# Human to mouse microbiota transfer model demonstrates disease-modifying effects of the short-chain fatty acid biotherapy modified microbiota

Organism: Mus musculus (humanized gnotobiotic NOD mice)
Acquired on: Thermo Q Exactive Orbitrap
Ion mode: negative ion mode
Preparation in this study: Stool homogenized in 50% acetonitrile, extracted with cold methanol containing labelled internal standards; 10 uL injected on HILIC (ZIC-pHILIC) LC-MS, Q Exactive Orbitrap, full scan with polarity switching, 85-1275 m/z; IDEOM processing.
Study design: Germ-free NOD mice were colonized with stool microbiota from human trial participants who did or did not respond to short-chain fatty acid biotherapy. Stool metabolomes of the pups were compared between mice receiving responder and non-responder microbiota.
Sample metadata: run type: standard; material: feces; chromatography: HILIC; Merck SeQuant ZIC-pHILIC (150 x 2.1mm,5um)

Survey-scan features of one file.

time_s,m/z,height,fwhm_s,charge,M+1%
281,145.0869,8.3e4,20,-,-
290,101.0243,3.1e4,29,-,-
291,159.0846,1.1e5,25,-,-
291,260.9288,3.9e4,88,-,-
292,281.1607,4.4e4,18,-,-
292,315.1814,3.1e4,11,-,-
292,718.7591,3.0e4,50,-,-
292,163.0764,5.7e4,11,-,-
292,151.0523,3.8e4,5,-,-
294,182.0458,3.7e4,9,-,-
294,478.8381,2.8e4,12,-,-
295,241.1081,4.5e4,13,-,-
295,203.1288,3.0e4,7,-,-
296,237.0766,1.2e5,11,1,13
296,206.0821,5.8e4,11,-,-
296,288.8964,4.1e4,54,-,-
296,236.1264,3.5e4,6,-,-
296,210.1133,3.0e4,8,-,-
297,183.1026,7.7e4,17,-,-
297,250.9397,4.5e4,16,-,-
297,432.8149,4.1e4,40,-,-
297,146.0802,4.1e4,11,-,-
297,426.8595,4.0e4,63,-,-
297,155.0349,2.9e4,16,-,-
297,169.1234,2.8e4,9,-,-
298,269.1393,4.0e4,14,-,-
298,146.0405,3.4e4,17,-,-
298,386.1813,3.1e4,12,-,-
299,199.0975,7.3e4,14,-,-
299,299.0773,3.8e4,8,-,-
299,133.0658,3.5e4,9,-,-
300,136.0516,1.2e5,8,-,-
300,92.0253,8.4e4,5,-,-
300,91.0301,7.9e4,6,-,-
300,111.0563,7.8e4,9,-,-
300,167.0200,5.3e4,10,-,-
300,163.0399,5.3e4,5,-,-
300,138.0671,5.1e4,9,-,-
300,110.0358,4.8e4,9,-,-
300,213.0770,4.5e4,9,-,-
300,105.0457,4.2e4,7,-,-
300,213.0556,4.2e4,25,-,-
300,217.1082,4.1e4,8,-,-
300,183.0665,3.8e4,7,-,-
300,243.1237,3.7e4,7,-,-
300,245.1032,3.7e4,6,-,-
300,95.0249,3.6e4,7,-,-
300,139.0762,3.5e4,12,-,-
300,179.0349,3.3e4,15,-,-
300,147.0584,3.1e4,20,-,-
301,158.0822,1.3e5,9,-,-
301,173.0818,1.3e5,35,-,-
301,187.0974,1.3e5,7,-,-
301,159.1025,1.2e5,6,-,-
301,117.0920,1.2e5,10,-,-
301,148.0518,1.2e5,7,-,-
301,215.0925,1.2e5,5,-,-
301,175.0976,1.1e5,5,-,-
301,120.0566,1.1e5,5,-,-
301,135.0451,1.1e5,13,-,-
301,122.0360,1.0e5,9,-,-
301,237.0622,9.9e4,7,-,-
301,201.1131,9.8e4,5,-,-
301,155.0712,9.3e4,5,-,-
301,226.1084,9.2e4,8,-,-
301,124.0515,9.2e4,7,-,-
301,131.0713,9.1e4,13,-,-
301,130.0411,8.2e4,7,-,-
301,169.0871,8.0e4,22,-,-
301,187.0614,7.8e4,9,-,-
301,175.0623,7.8e4,7,-,-
301,150.0673,7.7e4,8,-,-
301,162.0672,7.3e4,5,-,-
301,133.0519,7.2e4,7,-,-
301,134.0359,7.0e4,9,-,-
301,110.0246,7.0e4,6,-,-
301,118.0410,6.4e4,8,-,-
301,201.0769,6.0e4,13,-,-
301,186.0781,6.0e4,6,-,-
301,241.1444,5.9e4,6,-,-
301,198.0778,5.7e4,6,-,-
301,177.0782,5.5e4,9,-,-
301,301.1654,5.3e4,4,-,-
301,117.0556,5.2e4,30,-,-
301,161.0456,5.2e4,15,-,-
301,227.0923,4.9e4,23,-,-
301,192.0665,4.7e4,16,-,-
301,111.0199,4.6e4,16,-,-
301,227.0563,4.5e4,8,-,-
301,121.0406,4.5e4,16,-,-
301,216.0887,3.9e4,8,-,-
301,140.0716,3.6e4,20,-,-
301,211.0975,3.5e4,11,-,-
301,411.2734,3.5e4,5,-,-
301,297.1343,3.4e4,16,-,-
301,160.0628,3.4e4,7,-,-
301,161.0814,3.3e4,19,-,-
301,215.1288,3.2e4,10,-,-
301,127.0511,3.2e4,12,-,-
301,255.0872,3.1e4,10,-,-
301,203.0929,3.0e4,8,-,-
301,237.0893,3.0e4,8,-,-
301,283.1549,2.9e4,6,-,-
302,261.1356,1.2e5,6,-,-
302,233.1029,1.1e5,6,-,-
302,193.1079,1.0e5,19,-,-
302,370.2342,9.6e4,5,-,-
302,243.1598,9.5e4,4,-,-
302,259.1186,8.6e4,6,-,-
302,200.1291,6.6e4,6,-,-
302,345.1345,4.2e4,4,-,-
302,123.0451,3.2e4,17,-,-
302,105.0555,3.0e4,17,-,-
303,283.1186,4.1e4,11,-,-
303,272.0185,3.0e4,26,-,-
304,108.0535,4.8e4,19,-,-
304,185.9710,2.9e4,27,-,-
305,164.0351,1.4e5,33,-,-
305,186.1136,6.4e4,12,-,-
306,142.0508,4.5e4,46,-,-
306,178.8151,3.3e4,36,-,-
306,140.9657,3.1e4,65,-,-
307,143.0349,7.9e4,35,-,-
307,628.7691,7.2e4,81,-,-
307,450.8164,3.8e4,14,-,-
307,589.9103,3.4e4,27,-,-
308,170.0823,5.0e4,33,-,-
308,372.8778,3.1e4,40,-,-
309,213.9637,1.1e5,19,-,-
309,306.8971,6.8e4,51,-,-
309,425.8434,4.0e4,7,-,-
309,436.8421,3.4e4,10,-,-
309,207.1501,3.3e4,12,-,-
309,238.8884,3.2e4,11,-,-
309,222.9243,2.9e4,42,-,-
310,397.8593,8.4e4,28,-,-
310,144.0454,6.7e4,25,-,-
310,288.8861,6.6e4,25,-,-
310,606.7808,6.4e4,51,-,-
310,180.9581,3.9e4,61,-,-
310,329.8830,3.1e4,30,-,-
310,199.0611,6.3e4,22,-,-
310,174.9859,5.9e4,17,-,-
310,258.9091,5.8e4,9,-,-
310,395.8546,3.5e4,82,-,-
310,299.8818,3.4e4,12,-,-
310,294.8860,3.3e4,25,-,-
310,478.8360,3.3e4,22,-,-
310,269.2485,3.0e4,7,-,-
310,91.0399,3.0e4,56,-,-
310,435.8469,2.9e4,40,-,-
311,344.8773,1.1e5,36,-,-
311,344.8538,4.9e4,21,-,-
311,516.7902,4.3e4,22,-,-
311,405.8462,4.1e4,29,-,-
311,118.9515,3.9e4,59,-,-
311,640.7765,3.3e4,14,-,-
311,176.0716,3.3e4,20,-,-
312,364.8733,8.0e4,28,-,-
312,348.8830,6.0e4,35,-,-
312,108.0215,5.9e4,21,-,-
312,238.9130,5.9e4,21,-,-
312,135.9708,4.2e4,16,-,-
312,611.9529,3.9e4,9,-,-
312,253.0808,2.8e4,31,-,-
313,122.8981,8.8e4,22,-,-
313,458.8290,5.5e4,25,-,-
313,156.0666,4.4e4,45,-,-
313,124.0014,4.3e4,34,-,-
313,102.0559,4.3e4,31,-,-
313,146.0246,3.7e4,47,-,-
313,166.8881,3.5e4,17,-,-
313,146.9794,3.4e4,13,-,-
313,120.0454,3.1e4,28,-,-
314,840.6964,5.3e4,38,-,-
314,150.0559,4.0e4,17,-,-
314,171.0123,3.7e4,17,-,-
314,393.2001,3.2e4,25,-,-
315,402.8719,5.3e4,9,-,-
315,303.9034,3.9e4,16,-,-
315,162.9008,3.5e4,24,-,-
316,434.8418,1.1e5,49,-,-
316,372.2218,1.1e5,31,-,-
316,352.8634,1.0e5,59,-,-
316,355.8726,1.0e5,21,-,-
316,167.9316,9.4e4,77,-,-
316,93.0186,8.0e4,5,-,-
316,185.6074,4.3e4,35,-,-
316,622.7531,3.9e4,33,-,-
316,248.9731,3.8e4,33,-,-
316,373.8842,3.2e4,34,-,-
316,207.1391,3.2e4,24,-,-
316,356.0012,2.9e4,7,-,-
316,646.7768,2.9e4,35,-,-
316,180.0409,2.9e4,26,-,-
317,196.0106,4.9e4,24,-,-
317,134.0610,4.0e4,23,-,-
317,96.9881,3.9e4,29,-,-
317,237.1108,3.6e4,35,-,-
317,223.7980,3.3e4,9,-,-
